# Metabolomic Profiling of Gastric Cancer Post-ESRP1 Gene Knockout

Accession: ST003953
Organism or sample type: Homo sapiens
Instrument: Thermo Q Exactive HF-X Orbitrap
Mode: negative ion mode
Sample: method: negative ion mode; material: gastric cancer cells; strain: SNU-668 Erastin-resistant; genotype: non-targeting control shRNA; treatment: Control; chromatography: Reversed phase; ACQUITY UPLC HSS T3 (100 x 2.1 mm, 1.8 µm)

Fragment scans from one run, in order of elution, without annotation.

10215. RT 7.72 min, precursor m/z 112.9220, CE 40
STRONG (over 25%)	112.9220
MEDIUM (5 to 25%)	60.2730 97.9300 102.9873
WEAK (up to 5%)	55.6571

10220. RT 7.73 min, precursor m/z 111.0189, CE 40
STRONG (over 25%)	111.0187
MEDIUM (5 to 25%)	70.9765

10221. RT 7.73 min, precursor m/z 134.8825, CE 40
STRONG (over 25%)	67.0434 92.0246 99.9246 113.9916
MEDIUM (5 to 25%)	93.0306

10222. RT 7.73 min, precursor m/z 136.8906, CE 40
STRONG (over 25%)	94.9300 110.9249
MEDIUM (5 to 25%)	136.8910
WEAK (up to 5%)	61.9870

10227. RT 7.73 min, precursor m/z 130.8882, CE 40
STRONG (over 25%)	130.8882
WEAK (up to 5%)	102.9878

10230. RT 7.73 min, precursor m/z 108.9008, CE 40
STRONG (over 25%)	65.2739 108.9006

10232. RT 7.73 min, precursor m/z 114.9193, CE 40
STRONG (over 25%)	99.9247
MEDIUM (5 to 25%)	102.9879 114.9185
WEAK (up to 5%)	80.0757 86.9920 97.9299

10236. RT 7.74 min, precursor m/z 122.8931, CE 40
STRONG (over 25%)	94.9556 122.8928
MEDIUM (5 to 25%)	72.0828 83.8703

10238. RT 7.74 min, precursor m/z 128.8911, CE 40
STRONG (over 25%)	128.8911
WEAK (up to 5%)	102.9876

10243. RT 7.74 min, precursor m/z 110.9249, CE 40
STRONG (over 25%)	110.9249 111.0187
MEDIUM (5 to 25%)	110.8981

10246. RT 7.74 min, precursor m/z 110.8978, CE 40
STRONG (over 25%)	70.9082 110.8980

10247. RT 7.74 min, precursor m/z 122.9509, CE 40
STRONG (over 25%)	94.9566
MEDIUM (5 to 25%)	80.1449

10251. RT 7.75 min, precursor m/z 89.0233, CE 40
STRONG (over 25%)	89.0233
WEAK (up to 5%)	69.4640 71.0128 76.4906 87.0077

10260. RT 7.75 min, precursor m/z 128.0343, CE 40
STRONG (over 25%)	128.0347
MEDIUM (5 to 25%)	58.2304 69.0711 75.5023 75.5124 80.1418

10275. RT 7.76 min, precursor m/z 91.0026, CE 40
STRONG (over 25%)	65.2027 87.4646

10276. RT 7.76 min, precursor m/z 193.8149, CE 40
STRONG (over 25%)	160.8414
MEDIUM (5 to 25%)	158.8459
WEAK (up to 5%)	193.8152

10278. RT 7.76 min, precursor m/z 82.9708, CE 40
STRONG (over 25%)	51.6414 51.8846 66.6764

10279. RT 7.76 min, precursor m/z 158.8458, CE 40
STRONG (over 25%)	102.9876 130.9826
MEDIUM (5 to 25%)	61.9872 70.9977 86.9927 114.9876 127.8690 131.9838 132.9798 158.8453

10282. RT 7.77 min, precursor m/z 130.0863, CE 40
STRONG (over 25%)	102.9878 130.0860
MEDIUM (5 to 25%)	103.0015

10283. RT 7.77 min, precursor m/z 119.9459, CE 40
STRONG (over 25%)	61.9872 92.9588
MEDIUM (5 to 25%)	76.9638 94.0288

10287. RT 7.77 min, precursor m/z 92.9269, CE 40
STRONG (over 25%)	92.9270
WEAK (up to 5%)	53.7446 85.7788

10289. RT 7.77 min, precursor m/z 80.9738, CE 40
STRONG (over 25%)	72.8787

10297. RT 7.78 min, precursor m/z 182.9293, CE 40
STRONG (over 25%)	61.9873 182.9294
WEAK (up to 5%)	146.9693

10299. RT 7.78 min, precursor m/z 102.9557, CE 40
STRONG (over 25%)	92.9589

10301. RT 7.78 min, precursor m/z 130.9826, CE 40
STRONG (over 25%)	102.9872 103.9880 115.9188 126.1272

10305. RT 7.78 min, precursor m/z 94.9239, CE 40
STRONG (over 25%)	78.9579 94.9239
MEDIUM (5 to 25%)	79.9565

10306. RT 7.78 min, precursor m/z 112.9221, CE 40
STRONG (over 25%)	112.9218
MEDIUM (5 to 25%)	97.9305 102.9872

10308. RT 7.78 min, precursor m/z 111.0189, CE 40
STRONG (over 25%)	111.0190
MEDIUM (5 to 25%)	53.2393

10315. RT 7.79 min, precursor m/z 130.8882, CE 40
STRONG (over 25%)	130.8883
WEAK (up to 5%)	102.9876 115.9197

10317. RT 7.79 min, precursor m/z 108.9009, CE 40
STRONG (over 25%)	53.1571 59.1907 59.6291 108.9007

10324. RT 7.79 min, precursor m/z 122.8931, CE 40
STRONG (over 25%)	94.9560 122.8931
MEDIUM (5 to 25%)	52.2957 80.1431 93.4353

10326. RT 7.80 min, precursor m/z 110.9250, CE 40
STRONG (over 25%)	110.9250
MEDIUM (5 to 25%)	58.7076 80.1694

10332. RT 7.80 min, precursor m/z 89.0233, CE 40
STRONG (over 25%)	89.0233
WEAK (up to 5%)	56.3949 71.0126 87.0076

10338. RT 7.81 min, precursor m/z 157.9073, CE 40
STRONG (over 25%)	61.9873 102.9877 130.9827 157.9076
MEDIUM (5 to 25%)	70.9978 86.9928 114.9877 125.8724 131.9836
WEAK (up to 5%)	127.8689

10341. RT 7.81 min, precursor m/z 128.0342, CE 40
STRONG (over 25%)	128.0336
MEDIUM (5 to 25%)	91.9082

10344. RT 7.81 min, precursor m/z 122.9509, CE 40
STRONG (over 25%)	94.9558
MEDIUM (5 to 25%)	80.1463

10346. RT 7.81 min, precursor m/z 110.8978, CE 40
STRONG (over 25%)	57.0661 70.7518

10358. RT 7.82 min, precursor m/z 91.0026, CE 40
STRONG (over 25%)	60.3420

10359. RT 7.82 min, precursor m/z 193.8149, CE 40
STRONG (over 25%)	160.8414
MEDIUM (5 to 25%)	158.8459
WEAK (up to 5%)	193.8151

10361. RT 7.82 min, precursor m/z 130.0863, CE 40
STRONG (over 25%)	102.9878 130.0864
MEDIUM (5 to 25%)	88.0395 102.9363

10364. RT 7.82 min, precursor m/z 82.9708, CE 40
STRONG (over 25%)	50.6889 51.2829 52.9033 53.3552 55.1032 56.1989 58.2592 59.2981 61.9809 72.4247

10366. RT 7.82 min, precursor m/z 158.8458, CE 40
STRONG (over 25%)	102.9877 130.9827
MEDIUM (5 to 25%)	61.9873 70.9978 86.9927 114.9876 131.9839 132.9803 158.8450
WEAK (up to 5%)	103.9882

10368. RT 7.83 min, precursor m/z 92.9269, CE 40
STRONG (over 25%)	92.9269
MEDIUM (5 to 25%)	61.4604
WEAK (up to 5%)	57.6831 66.2369 79.6451 79.7790

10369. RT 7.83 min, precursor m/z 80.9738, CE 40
STRONG (over 25%)	54.7108 58.7699

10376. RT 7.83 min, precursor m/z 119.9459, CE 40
STRONG (over 25%)	61.9872 92.9590
MEDIUM (5 to 25%)	76.9637 93.9601

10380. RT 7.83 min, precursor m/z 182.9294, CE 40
STRONG (over 25%)	61.9872 182.9293
WEAK (up to 5%)	146.9698

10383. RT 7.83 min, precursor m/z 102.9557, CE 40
STRONG (over 25%)	57.4975 61.4712 80.0819 92.9585 93.7393

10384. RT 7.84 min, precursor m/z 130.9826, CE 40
STRONG (over 25%)	102.9875 115.9193
MEDIUM (5 to 25%)	80.0632 122.9688

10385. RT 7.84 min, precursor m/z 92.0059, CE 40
STRONG (over 25%)	61.0701 61.9150 63.9568 70.0909 77.0450 77.0912 79.9724

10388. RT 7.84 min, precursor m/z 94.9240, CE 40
STRONG (over 25%)	78.9580 94.9238
MEDIUM (5 to 25%)	79.9562

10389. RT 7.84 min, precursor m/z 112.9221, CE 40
STRONG (over 25%)	112.9218
MEDIUM (5 to 25%)	64.0348 67.0931 97.9305 102.9874

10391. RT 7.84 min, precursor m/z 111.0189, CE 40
STRONG (over 25%)	111.0187
MEDIUM (5 to 25%)	58.1926 74.1420

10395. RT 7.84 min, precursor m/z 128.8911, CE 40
STRONG (over 25%)	128.8913
WEAK (up to 5%)	61.9868 63.0233 102.9875

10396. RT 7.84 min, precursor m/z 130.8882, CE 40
STRONG (over 25%)	130.8882
WEAK (up to 5%)	102.9876

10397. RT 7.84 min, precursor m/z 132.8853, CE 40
STRONG (over 25%)	132.8853
WEAK (up to 5%)	92.0245 107.0350 115.9186

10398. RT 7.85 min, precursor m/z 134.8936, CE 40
STRONG (over 25%)	134.8929
MEDIUM (5 to 25%)	92.0242
WEAK (up to 5%)	99.9246

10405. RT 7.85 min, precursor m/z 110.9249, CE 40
STRONG (over 25%)	110.9252
MEDIUM (5 to 25%)	67.9235 68.9945

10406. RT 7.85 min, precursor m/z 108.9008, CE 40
STRONG (over 25%)	59.4448 108.9001

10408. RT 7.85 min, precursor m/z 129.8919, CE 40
STRONG (over 25%)	102.9881 129.8913

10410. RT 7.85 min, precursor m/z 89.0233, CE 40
STRONG (over 25%)	89.0233
WEAK (up to 5%)	71.0126 87.0077
